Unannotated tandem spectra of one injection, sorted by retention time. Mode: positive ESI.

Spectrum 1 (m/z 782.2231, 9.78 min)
big peaks, above 30% of base peak: m/z 99.0815 117.0908 325.2157 438.2881 679.4592 737.5084 779.5428 782.2231
mid-size peaks, 10-30%: m/z 157.1245 267.1768 383.2623 409.2660 525.3472 621.4158

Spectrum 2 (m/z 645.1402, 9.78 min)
big peaks, above 30% of base peak: m/z 99.0805 117.0911 175.1332 186.1242 233.1740 247.8299 325.2173 389.2535 409.2678 438.2895 447.2940 505.3342 563.3746 621.4210

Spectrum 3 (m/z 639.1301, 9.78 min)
big peaks, above 30% of base peak: m/z 99.0815 117.0906 175.1329 186.1247 215.1455 273.1861 325.2057 389.2551 438.2859 447.2917 467.3128 496.3297 505.3350 621.4219

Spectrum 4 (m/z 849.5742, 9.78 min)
big peaks, above 30% of base peak: m/z 849.5734
mid-size peaks, 10-30%: m/z 677.5125 678.5126 846.5795 847.0985 847.5974
small peaks, below 10%: m/z 142.9378 175.1333 827.0764 845.5765 846.0994 846.6212 847.2535 847.7025

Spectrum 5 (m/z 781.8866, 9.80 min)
big peaks, above 30% of base peak: m/z 87.0427 101.0970 117.0905 175.1349 496.3326 525.8508 779.5234 779.5760 781.8860
mid-size peaks, 10-30%: m/z 325.2166 363.9139 505.3332 679.4589 778.5585

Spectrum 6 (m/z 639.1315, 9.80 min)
big peaks, above 30% of base peak: m/z 99.0794 117.0909 186.1250 215.1459 233.1736 247.8311 409.2685 438.2882 447.2872 467.3083 467.8144 563.3804 637.1848 637.4355

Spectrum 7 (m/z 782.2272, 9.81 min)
big peaks, above 30% of base peak: m/z 782.2290
mid-size peaks, 10-30%: m/z 87.0446 99.0809 117.0896 175.1336 186.1250 364.2442 467.3143 583.3918 612.4138 737.5007 779.5253 779.5610 780.5584

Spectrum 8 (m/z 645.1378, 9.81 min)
big peaks, above 30% of base peak: m/z 99.0798 117.0904 186.1229 215.1444 233.1753 244.1650 267.1792 389.2504 438.2890 447.2945 467.3084 505.3367 563.3781 621.4208

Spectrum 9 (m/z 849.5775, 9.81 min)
big peaks, above 30% of base peak: m/z 847.0988 847.5991 849.5775
mid-size peaks, 10-30%: m/z 845.6061 846.6104
small peaks, below 10%: m/z 157.1212 805.5293 807.9960 827.0708 827.5686 828.5460 845.5631 846.5690 846.6561

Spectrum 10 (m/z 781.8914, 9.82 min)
big peaks, above 30% of base peak: m/z 781.8911
mid-size peaks, 10-30%: m/z 99.0800 117.0911 175.1327 244.1673 363.9145 389.2555 467.3137 496.3309 505.3360 525.3586 612.4096 621.4163 779.5315

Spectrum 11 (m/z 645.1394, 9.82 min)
big peaks, above 30% of base peak: m/z 81.0306 99.0806 117.0905 186.1235 247.8302 267.1793 389.2522 438.2866 447.2937 467.3096 496.3356 505.3350 563.3770 621.4236

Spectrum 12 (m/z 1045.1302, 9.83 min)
big peaks, above 30% of base peak: m/z 960.6663 961.1716 961.6721
mid-size peaks, 10-30%: m/z 960.1440 962.1690
small peaks, below 10%: m/z 959.6473 961.2618 961.8270 962.6703 1040.6919

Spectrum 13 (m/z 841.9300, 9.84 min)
big peaks, above 30% of base peak: m/z 783.5381 783.8858 784.2042 839.9272 840.2659
mid-size peaks, 10-30%: m/z 99.0794 101.0944 117.0905 157.1216 233.1752 795.5457 838.6240 839.6181 839.6418

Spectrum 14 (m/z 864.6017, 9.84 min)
big peaks, above 30% of base peak: m/z 860.9251 864.6030
mid-size peaks, 10-30%: m/z 157.1227 860.5949 861.2590 861.5817 861.6342 862.1287 862.6093
small peaks, below 10%: m/z 87.0419 255.2343 287.1852 841.9293 860.2573

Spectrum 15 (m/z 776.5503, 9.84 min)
big peaks, above 30% of base peak: m/z 115.0744 117.0916 157.1241 233.1755 409.2667 438.2888 438.7913 447.2961 467.3060 505.3349 563.3796 583.3960 603.4042 679.4617

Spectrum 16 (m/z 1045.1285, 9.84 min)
big peaks, above 30% of base peak: m/z 960.6654 961.1703 961.6735
mid-size peaks, 10-30%: m/z 959.6369 960.1489 962.1722
small peaks, below 10%: m/z 937.1321 960.9094 961.9545 962.6646 1041.1984 1042.2004

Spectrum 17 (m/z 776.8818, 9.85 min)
big peaks, above 30% of base peak: m/z 87.0432 99.0801 117.0900 157.1235 175.1322 215.1463 233.1752 247.8328 389.2546 409.2646 438.2883 496.3323 505.3382 679.4668

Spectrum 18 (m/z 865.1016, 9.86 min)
big peaks, above 30% of base peak: m/z 865.0980
mid-size peaks, 10-30%: m/z 860.9243 861.2438 861.6086 862.1235 862.6737 863.1201
small peaks, below 10%: m/z 302.2076 371.2324 585.3466 842.2632 861.6821 861.8353 861.9214

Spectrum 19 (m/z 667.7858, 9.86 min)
big peaks, above 30% of base peak: m/z 385.2362 667.7885
mid-size peaks, 10-30%: m/z 215.1436 325.2056 337.1079 365.1326 621.4214 648.1136 648.4427 649.1237 664.4724 665.4538 665.5327 666.2109

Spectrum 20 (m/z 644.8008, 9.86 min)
big peaks, above 30% of base peak: m/z 81.0306 117.0910 186.1239 233.1758 247.8310 267.1782 380.2462 389.2491 409.2710 438.2894 447.2920 505.3351 563.3764 621.4173

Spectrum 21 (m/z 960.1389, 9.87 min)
big peaks, above 30% of base peak: m/z 957.6641 958.1859 960.1430
mid-size peaks, 10-30%: m/z 621.4215 737.4976 957.1619
small peaks, below 10%: m/z 87.0439 505.3305 563.3770 679.4602 795.5426 853.5856 936.6373 956.7166

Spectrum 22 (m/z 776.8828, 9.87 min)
big peaks, above 30% of base peak: m/z 87.0437 99.0809 117.0892 186.1222 247.8307 267.1794 447.2946 467.3117 496.3329 505.3304 525.3502 554.8721 621.4306 737.4985

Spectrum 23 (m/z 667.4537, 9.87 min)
big peaks, above 30% of base peak: m/z 667.4545
mid-size peaks, 10-30%: m/z 87.0444 325.1965 365.1332 385.2335 438.2832 665.4611
small peaks, below 10%: m/z 81.0291 244.1741 381.3762 648.4338 664.4712 665.5255 665.9476

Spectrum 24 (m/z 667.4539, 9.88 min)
big peaks, above 30% of base peak: m/z 667.4506
mid-size peaks, 10-30%: m/z 365.1346 665.4684
small peaks, below 10%: m/z 81.0308 117.0900 157.1215 175.1318 233.1727 648.1091 648.4368 648.7872 665.1240 665.5197 665.7990

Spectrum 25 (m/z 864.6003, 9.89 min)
big peaks, above 30% of base peak: m/z 864.6016
mid-size peaks, 10-30%: m/z 255.2339 860.5927 860.9110 861.2599 861.6199 862.1217 862.6216
small peaks, below 10%: m/z 157.1169 550.4324 842.9215 846.2592 860.2642 861.9201

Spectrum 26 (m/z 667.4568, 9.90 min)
big peaks, above 30% of base peak: m/z 667.4548
small peaks, below 10%: m/z 81.0320 99.0785 117.0917 175.1347 186.1273 267.1797 286.8613 306.2072 365.1377 389.2621 648.4449 665.4623 665.8074

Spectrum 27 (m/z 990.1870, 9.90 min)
big peaks, above 30% of base peak: m/z 988.6818 990.1895
mid-size peaks, 10-30%: m/z 960.6655 987.2096 987.7156
small peaks, below 10%: m/z 389.2569 621.4143 737.4980 853.5882 911.6371 961.1633 961.6752 986.7097 988.2037

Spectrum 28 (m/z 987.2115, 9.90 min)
big peaks, above 30% of base peak: m/z 99.0817 679.4704 987.2043
mid-size peaks, 10-30%: m/z 87.0445 337.1056 389.2528 447.2952 503.3277 737.5098 901.6168 959.6417 961.6653 984.6980 984.7548

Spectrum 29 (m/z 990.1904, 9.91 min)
big peaks, above 30% of base peak: m/z 988.6785 990.1899
mid-size peaks, 10-30%: m/z 987.2023 987.7146 988.2192
small peaks, below 10%: m/z 117.0893 389.2546 737.5089 795.5400 911.6230 960.6620 961.1611 986.2000 986.7026

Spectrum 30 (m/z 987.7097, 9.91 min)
big peaks, above 30% of base peak: m/z 87.0436 563.3850 621.4252 679.4609 902.6319 960.6747 985.7318 986.1931 987.7079
mid-size peaks, 10-30%: m/z 505.3302 738.5061 969.6619 984.6660 985.6604

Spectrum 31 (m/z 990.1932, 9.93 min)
big peaks, above 30% of base peak: m/z 988.6860 990.1913
mid-size peaks, 10-30%: m/z 987.2148 987.7150 988.2147
small peaks, below 10%: m/z 115.0806 389.2478 505.3320 621.4234 679.4693 795.5410 853.5866 986.2087 986.7009

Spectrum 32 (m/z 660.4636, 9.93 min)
big peaks, above 30% of base peak: m/z 81.0298 117.0905 438.2876 657.4407 657.7772 658.1112 658.4399
mid-size peaks, 10-30%: m/z 175.1299 273.1830 389.2512 505.3321 621.4258 657.1025 657.5073

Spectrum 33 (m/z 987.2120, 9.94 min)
big peaks, above 30% of base peak: m/z 987.2099
mid-size peaks, 10-30%: m/z 81.0317 175.1357 233.1771 389.2492 505.3308 563.3754 621.4225 679.4601 737.5067 853.5833 854.5994 984.7297 985.2657

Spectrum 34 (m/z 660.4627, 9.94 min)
big peaks, above 30% of base peak: m/z 117.0901 175.1328 247.8302 267.1784 409.2661 438.2916 447.2949 657.4396 657.7847 658.1080
mid-size peaks, 10-30%: m/z 81.0317 99.0806 233.1769 248.1647

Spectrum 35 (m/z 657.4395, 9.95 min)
big peaks, above 30% of base peak: m/z 233.1768 654.5167 657.4437
mid-size peaks, 10-30%: m/z 81.0308 87.0447 175.1302 186.1216 247.8344 302.2085 437.7777 447.2923 467.3107 563.3746 655.4923

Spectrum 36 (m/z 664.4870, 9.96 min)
big peaks, above 30% of base peak: m/z 81.0312 99.0795 117.0904 247.8303 267.1781 273.1863 306.2043 380.2489 389.2603 438.2843 447.2941 505.3369 563.3721 621.4182

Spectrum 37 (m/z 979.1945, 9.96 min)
big peaks, above 30% of base peak: m/z 974.6599 975.1697 975.6669 976.1609
mid-size peaks, 10-30%: m/z 117.0904 159.1408 175.1363 233.1740 302.2094 389.2633 447.2841 563.3825 621.4251 976.6688

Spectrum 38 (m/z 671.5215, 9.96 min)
big peaks, above 30% of base peak: m/z 667.7909 668.1241 668.4599
mid-size peaks, 10-30%: m/z 387.2525 668.7950 671.5245
small peaks, below 10%: m/z 388.2602 648.1059 667.4513 669.1255 669.4304 669.4600 669.9241

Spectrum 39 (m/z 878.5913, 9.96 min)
big peaks, above 30% of base peak: m/z 876.1216 876.6190 878.6025
mid-size peaks, 10-30%: m/z 115.0742 175.1271 855.6148 856.1073 874.1155 874.5891 874.6613 875.1122 875.5794 875.6752
small peaks, below 10%: m/z 99.0785

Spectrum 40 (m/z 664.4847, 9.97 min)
big peaks, above 30% of base peak: m/z 117.0901 244.1641 247.8292 267.1788 302.2095 305.8719 389.2500 409.2667 438.2883 447.2970 467.3077 505.3365 563.3768 621.4149

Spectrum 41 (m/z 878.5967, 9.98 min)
big peaks, above 30% of base peak: m/z 878.6008
mid-size peaks, 10-30%: m/z 856.0909 875.0947 875.6041 875.6690 876.1068 876.6093
small peaks, below 10%: m/z 447.2933 597.4172 613.4179 855.5969 874.0948 874.6102 875.7240

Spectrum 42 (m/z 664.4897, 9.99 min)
big peaks, above 30% of base peak: m/z 117.0901 215.1464 247.8312 248.1654 267.1731 306.2069 389.2483 409.2679 438.2892 447.2924 496.3311 505.3372 563.3804 621.4261

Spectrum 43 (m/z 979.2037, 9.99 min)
big peaks, above 30% of base peak: m/z 117.0909 795.5499 974.6581 975.1646 975.6681
mid-size peaks, 10-30%: m/z 175.1313 244.1630 360.2498 447.2973 563.3934 621.4279 679.4631 737.5122 976.1719

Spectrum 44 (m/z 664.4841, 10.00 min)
big peaks, above 30% of base peak: m/z 99.0807 117.0902 175.1333 247.8291 267.1769 273.1862 305.8727 389.2490 409.2696 438.2894 447.2919 505.3411 563.3743 621.4207

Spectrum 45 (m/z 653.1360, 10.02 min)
big peaks, above 30% of base peak: m/z 337.1049
mid-size peaks, 10-30%: m/z 338.1071
small peaks, below 10%: m/z 81.0312 108.0848 115.0785 117.0900 137.1086 175.1343 215.1386 233.1769 339.1100 369.2376 447.2934 651.4537

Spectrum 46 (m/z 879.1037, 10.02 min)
big peaks, above 30% of base peak: m/z 876.1194 876.6271 879.0955
mid-size peaks, 10-30%: m/z 856.0892 875.6354 876.6992 877.1298
small peaks, below 10%: m/z 99.0809 317.1768 597.4002 855.5967 855.6512 856.5909 874.5887

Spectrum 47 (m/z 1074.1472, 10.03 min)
big peaks, above 30% of base peak: m/z 989.6891 990.1890 990.6937
mid-size peaks, 10-30%: m/z 988.6629 989.1752 991.1941 991.7074
small peaks, below 10%: m/z 907.6423 990.0588 990.4326 990.5786 991.0034 992.2039 1069.6960

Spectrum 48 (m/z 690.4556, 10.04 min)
big peaks, above 30% of base peak: m/z 667.4588 667.7926 668.1223 687.5198
mid-size peaks, 10-30%: m/z 403.2473 686.7999 687.4340 688.4948 690.4549
small peaks, below 10%: m/z 409.2742 565.5820 667.1119 687.8160 688.5334

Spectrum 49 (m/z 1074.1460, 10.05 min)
big peaks, above 30% of base peak: m/z 989.6845 990.1895 990.6898
mid-size peaks, 10-30%: m/z 988.6694 989.1697 991.1980
small peaks, below 10%: m/z 807.0626 932.2365 965.6746 988.2109 990.9698 991.7128 992.1967 1008.6404

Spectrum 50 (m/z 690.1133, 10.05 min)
big peaks, above 30% of base peak: m/z 667.4553 667.7929 668.1271 686.8035 687.4752 687.5189
mid-size peaks, 10-30%: m/z 403.2436 668.4676 686.4409 687.1404 688.5278
small peaks, below 10%: m/z 255.2310 667.3764 667.7285

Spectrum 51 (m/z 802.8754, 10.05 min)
big peaks, above 30% of base peak: m/z 87.0441 783.8711 800.5411 800.8874 801.2348 802.8825
mid-size peaks, 10-30%: m/z 99.0817 408.2601 783.5386 784.2007 799.5578 799.6069 800.0490 800.6229

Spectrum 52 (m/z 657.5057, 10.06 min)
big peaks, above 30% of base peak: m/z 81.0322 99.0797 117.0896 175.1318 186.1257 233.1752 267.1788 302.2111 389.2487 447.2969 467.3061 496.3315 525.3547 657.5091

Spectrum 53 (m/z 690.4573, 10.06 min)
big peaks, above 30% of base peak: m/z 667.4579 667.7902 668.1228 668.4630 686.8013 687.1438 687.5216 690.4626
mid-size peaks, 10-30%: m/z 255.2326 403.2372 668.7931 687.3695 687.4728 688.5335

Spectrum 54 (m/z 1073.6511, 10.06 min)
big peaks, above 30% of base peak: m/z 989.6871 990.1932 990.6937
mid-size peaks, 10-30%: m/z 988.6579 989.1710 991.1940
small peaks, below 10%: m/z 99.0821 966.6617 989.0566 990.1075 990.4515 991.6556 991.7060 1069.6255

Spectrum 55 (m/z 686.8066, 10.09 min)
big peaks, above 30% of base peak: m/z 667.4691 667.7946 668.1367 686.8034
mid-size peaks, 10-30%: m/z 285.8596 403.2460 668.4573 679.4683 683.5392 684.4698 684.5117 684.5948 684.8108
small peaks, below 10%: m/z 233.1726

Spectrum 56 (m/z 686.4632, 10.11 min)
big peaks, above 30% of base peak: m/z 667.4513 667.7923 686.4589
mid-size peaks, 10-30%: m/z 117.0919 185.1153 371.2311 389.2483 403.2399 563.3690 668.1281 683.4604 683.5512 684.4794
small peaks, below 10%: m/z 677.4459

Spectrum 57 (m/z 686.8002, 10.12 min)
big peaks, above 30% of base peak: m/z 686.8057
mid-size peaks, 10-30%: m/z 447.2930 667.4526 667.7900 685.1425
small peaks, below 10%: m/z 87.0412 117.0903 389.2464 403.2512 526.3621 668.4623 684.4081 684.4812 684.5436

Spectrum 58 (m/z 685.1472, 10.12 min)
big peaks, above 30% of base peak: m/z 115.0767 175.1307 186.1203 244.1674 286.8692 302.2102 389.2410 403.2448 445.2711 561.3597 667.4672 667.7820 682.5602 685.1449

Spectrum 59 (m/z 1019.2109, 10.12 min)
big peaks, above 30% of base peak: m/z 990.1862 1017.6984 1019.2073
mid-size peaks, 10-30%: m/z 989.6895 990.6831 1015.7207 1016.2184 1016.7303
small peaks, below 10%: m/z 117.0881 157.1192 795.5408 930.6030 1015.2322 1017.2548

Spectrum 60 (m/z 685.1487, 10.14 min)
big peaks, above 30% of base peak: m/z 99.0814 115.0756 175.1316 186.1245 233.1792 273.1911 403.2378 621.4225 622.4227 667.7924 679.4623 681.5353 683.5094 685.1475

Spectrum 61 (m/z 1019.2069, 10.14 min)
big peaks, above 30% of base peak: m/z 1017.7031 1019.2041
mid-size peaks, 10-30%: m/z 989.6777 990.1818 1016.2345 1017.2340
small peaks, below 10%: m/z 175.1347 679.4562 990.6909 1015.2163 1015.7050 1015.7493 1016.7261 1017.5729

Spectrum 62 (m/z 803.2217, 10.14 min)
big peaks, above 30% of base peak: m/z 800.5500 801.2274 803.2247
mid-size peaks, 10-30%: m/z 87.0439 101.0696 229.1404 783.8595 784.2113 799.5260 799.6187 800.8914 801.4681 801.5682 801.6075

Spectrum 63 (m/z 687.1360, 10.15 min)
big peaks, above 30% of base peak: m/z 685.4338 687.1379
mid-size peaks, 10-30%: m/z 667.4531
small peaks, below 10%: m/z 117.0878 157.1217 175.1354 345.1988 403.2410 621.4247 679.4633 684.8148 685.1548 685.4890 685.5366

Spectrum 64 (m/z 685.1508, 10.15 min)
big peaks, above 30% of base peak: m/z 117.0923 118.0923 175.1318 186.1193 215.1440 305.8726 337.1074 371.2587 467.3089 496.3325 505.3329 563.3730 683.5272 685.1571

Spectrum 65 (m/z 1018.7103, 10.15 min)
big peaks, above 30% of base peak: m/z 1018.7080
mid-size peaks, 10-30%: m/z 1015.7295 1016.2269 1016.7302
small peaks, below 10%: m/z 157.1198 173.1185 282.9480 563.3826 679.4615 795.5446 989.6992 990.1810 1015.2243 1016.3342

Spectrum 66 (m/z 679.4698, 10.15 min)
big peaks, above 30% of base peak: m/z 337.1052 365.1355
mid-size peaks, 10-30%: m/z 366.1396 676.8002 677.1239 677.4097
small peaks, below 10%: m/z 115.0747 117.0916 338.1077 365.0793 551.3323 677.4988 677.7904 679.4665

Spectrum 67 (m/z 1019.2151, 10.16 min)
big peaks, above 30% of base peak: m/z 1017.7054 1019.2122
mid-size peaks, 10-30%: m/z 1016.2352 1016.7384 1017.2283
small peaks, below 10%: m/z 447.2923 621.4217 737.5070 795.5223 989.6996 990.1897 994.6824 1015.2266 1015.7225

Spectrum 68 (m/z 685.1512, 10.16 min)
big peaks, above 30% of base peak: m/z 81.0283 117.0932 157.1245 233.1709 305.8741 325.2189 380.2479 387.2287 403.2509 679.4713 681.5455 682.5660 683.4702 683.5401

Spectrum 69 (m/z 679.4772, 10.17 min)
big peaks, above 30% of base peak: m/z 337.1049 365.1361
mid-size peaks, 10-30%: m/z 338.1105 366.1420 676.7950 677.1215 677.4108
small peaks, below 10%: m/z 273.1893 365.0829 367.1356 409.2705 445.2683 631.4141 676.4496

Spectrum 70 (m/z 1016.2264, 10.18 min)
big peaks, above 30% of base peak: m/z 1016.2344
mid-size peaks, 10-30%: m/z 87.0437 99.0807 389.2561 563.3819 621.4098 737.5037 795.5436 853.5887 994.6923 995.1726 995.6934 1013.7775 1014.2573

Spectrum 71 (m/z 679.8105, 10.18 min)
big peaks, above 30% of base peak: m/z 337.1074 365.1348
mid-size peaks, 10-30%: m/z 338.1079 366.1377 677.1242 677.4116 677.4553
small peaks, below 10%: m/z 99.0800 244.1695 273.1880 389.2533 496.3353 663.4478 676.7883

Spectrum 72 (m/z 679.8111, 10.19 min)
big peaks, above 30% of base peak: m/z 337.1066 365.1362
mid-size peaks, 10-30%: m/z 338.1054 366.1399 676.7891 677.1252 677.4102 677.4619
small peaks, below 10%: m/z 99.0795 117.0912 175.1301 273.1882 677.5234 677.7899

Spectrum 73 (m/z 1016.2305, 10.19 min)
big peaks, above 30% of base peak: m/z 1016.2323
mid-size peaks, 10-30%: m/z 87.0436 175.1310 389.2502 447.2931 505.3397 563.3741 621.4144 679.4658 737.5021 853.5970 911.6414 994.6771 1012.7426

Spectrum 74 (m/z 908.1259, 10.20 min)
big peaks, above 30% of base peak: m/z 905.6288 908.1178
mid-size peaks, 10-30%: m/z 157.1201 884.6179 885.1221 904.1230 904.1718 904.6172 905.1442 905.7137 906.1585 906.2775 906.6241
small peaks, below 10%: m/z 337.1011

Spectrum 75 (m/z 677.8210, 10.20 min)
big peaks, above 30% of base peak: m/z 337.1049 365.1364
mid-size peaks, 10-30%: m/z 366.1384
small peaks, below 10%: m/z 81.0315 117.0908 157.1228 175.1356 338.1066 389.2498 467.3087 525.3522 554.3659 675.4556 675.4934

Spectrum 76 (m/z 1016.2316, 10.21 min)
big peaks, above 30% of base peak: m/z 87.0439 447.2939 1016.2327
mid-size peaks, 10-30%: m/z 117.0905 233.1744 505.3309 563.3753 679.4604 796.5513 853.5834 911.6230 994.6851 1013.7309 1014.2292

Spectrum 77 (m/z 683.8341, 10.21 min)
big peaks, above 30% of base peak: m/z 99.0816 117.0899 247.8303 305.8754 331.2117 365.1354 366.1395 380.2513 389.2563 409.2678 447.2909 503.3137 563.3771 679.4730

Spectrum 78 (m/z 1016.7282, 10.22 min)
big peaks, above 30% of base peak: m/z 87.0432 563.3753 737.5081 1015.2078 1016.7303
mid-size peaks, 10-30%: m/z 99.0798 117.0903 175.1323 795.5412 853.5875 994.6754 995.1835 1012.7368 1014.7113

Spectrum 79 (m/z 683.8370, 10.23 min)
big peaks, above 30% of base peak: m/z 87.0442 99.0800 117.0894 186.1249 247.8289 325.2238 365.1357 366.1410 389.2523 447.2942 505.3338 563.3770 621.4210 679.4669

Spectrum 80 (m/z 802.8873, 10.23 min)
big peaks, above 30% of base peak: m/z 802.8770
mid-size peaks, 10-30%: m/z 87.0439 799.6319 800.5469 800.8849 801.2321
small peaks, below 10%: m/z 99.0827 117.0920 186.1241 784.2126 795.5656 799.4999 799.5493 800.6299

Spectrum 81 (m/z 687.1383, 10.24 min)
big peaks, above 30% of base peak: m/z 687.1390
mid-size peaks, 10-30%: m/z 685.4380
small peaks, below 10%: m/z 117.0901 175.1327 186.1238 215.1458 247.8315 267.1768 305.8751 306.2063 563.3801 621.4188 679.4648 685.1509

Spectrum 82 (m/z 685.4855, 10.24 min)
big peaks, above 30% of base peak: m/z 81.0312 99.0805 117.0912 175.1314 186.1223 267.1774 305.8730 389.2545 438.2876 447.2906 467.3102 505.3312 621.4192 679.4637

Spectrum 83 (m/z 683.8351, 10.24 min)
big peaks, above 30% of base peak: m/z 81.0303 87.0434 99.0805 117.0902 233.1752 389.2482 409.2675 438.2858 447.2955 505.3321 621.4183 663.4515 664.4573 679.4589

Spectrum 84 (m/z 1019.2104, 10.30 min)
big peaks, above 30% of base peak: m/z 1019.2114
mid-size peaks, 10-30%: m/z 1016.2285 1016.7332 1017.6877
small peaks, below 10%: m/z 505.3362 621.4193 679.4637 737.5017 795.5455 853.5885 911.6314 1015.2102 1015.7061 1017.2366

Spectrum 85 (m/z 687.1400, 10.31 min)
big peaks, above 30% of base peak: m/z 685.4379 687.1390
small peaks, below 10%: m/z 99.0799 117.0912 175.1340 247.8311 267.1779 273.1885 305.8735 389.2527 447.2944 621.4178 679.4660 685.1550

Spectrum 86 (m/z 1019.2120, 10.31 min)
big peaks, above 30% of base peak: m/z 1019.2130
mid-size peaks, 10-30%: m/z 1016.2319 1016.7388 1017.6868
small peaks, below 10%: m/z 447.2950 563.3752 621.4153 679.4616 737.5064 795.5482 853.5904 911.6357 1015.7227 1017.2375

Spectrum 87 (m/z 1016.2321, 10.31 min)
big peaks, above 30% of base peak: m/z 795.5378 1016.2312
mid-size peaks, 10-30%: m/z 389.2539 447.2927 505.3333 563.3793 621.4219 679.4606 737.5026 796.5458 853.5817 911.6292 969.6706 995.1821

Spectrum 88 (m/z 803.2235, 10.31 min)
big peaks, above 30% of base peak: m/z 803.2227
mid-size peaks, 10-30%: m/z 800.8851 801.2415 801.5729
small peaks, below 10%: m/z 87.0440 117.0899 233.1751 409.2790 737.5017 795.5513 796.5457 799.5990 799.9209 800.2406

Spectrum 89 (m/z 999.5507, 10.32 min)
big peaks, above 30% of base peak: m/z 337.1047
mid-size peaks, 10-30%: m/z 338.1084 685.4373
small peaks, below 10%: m/z 117.0918 339.1107 686.4432 687.4536

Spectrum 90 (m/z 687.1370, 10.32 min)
big peaks, above 30% of base peak: m/z 685.4352 687.1373
small peaks, below 10%: m/z 117.0902 175.1327 247.8296 267.1789 305.8716 438.2875 447.2926 496.3283 563.3757 621.4200 679.4650 685.1509

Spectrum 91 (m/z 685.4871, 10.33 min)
big peaks, above 30% of base peak: m/z 117.0909 247.8304 267.1785 389.2498 409.2665 438.2876 447.2924 496.3301 505.3321 525.3527 563.3734 621.4168 679.4592 680.4622

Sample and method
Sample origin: Homo sapiens
MS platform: maXis
Material: feces
Title: Danone fermentation study
